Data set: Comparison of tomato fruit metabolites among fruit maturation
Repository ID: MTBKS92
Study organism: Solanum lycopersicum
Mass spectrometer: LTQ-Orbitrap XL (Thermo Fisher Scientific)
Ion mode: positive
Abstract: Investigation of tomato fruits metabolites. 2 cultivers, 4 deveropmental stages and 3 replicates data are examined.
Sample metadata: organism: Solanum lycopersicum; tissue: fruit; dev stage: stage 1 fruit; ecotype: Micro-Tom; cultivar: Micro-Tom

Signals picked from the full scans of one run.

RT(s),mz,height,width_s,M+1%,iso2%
1043,286.285,6.5e4,14,-,-
1043,231.050,6.5e4,11,-,-
1043,365.159,5.0e4,11,-,-
1043,400.259,4.8e4,14,-,-
1043,302.232,4.1e4,17,-,-
1045,153.127,5.1e4,15,-,-
1045,628.297,4.4e4,9,-,-
1046,580.159,9.6e4,12,23,-
1048,570.254,7.3e4,11,-,-
1049,568.239,2.1e5,11,26,-
1049,533.202,4.7e4,11,-,-
1051,608.385,4.0e4,11,-,-
1052,111.044,5.6e4,322,-,-
1057,599.197,2.1e5,11,27,-
1057,449.108,1.8e5,11,20,-
1057,325.057,1.1e5,14,39,-
1057,700.281,9.0e4,11,34,-
1057,611.132,8.9e4,14,27,-
1057,611.124,7.6e4,12,-,-
1057,611.194,7.5e4,12,40,-
1057,665.080,6.6e4,15,37,-
1057,664.072,5.4e4,14,-,-
1057,665.244,4.1e4,11,-,-
1057,611.206,4.1e4,9,-,-
1058,1221.315,4.2e5,9,57,21
1058,630.134,1.1e5,11,58,-
1058,466.192,9.3e4,14,25,-
1058,655.125,9.0e4,15,31,-
1058,633.142,8.8e4,17,35,-
1058,152.790,7.0e4,12,-,-
1058,626.171,5.8e4,14,34,-
1058,317.069,5.0e4,14,-,-
1058,415.089,5.0e4,17,52,-
1058,638.120,3.8e4,9,71,-
1060,611.178,2.4e5,8,27,-
1060,333.044,1.2e5,12,35,-
1060,611.186,1.1e5,12,27,-
1060,611.091,4.5e4,6,-,-
1060,635.119,4.3e4,12,-,-
1060,1219.434,4.2e4,14,77,-
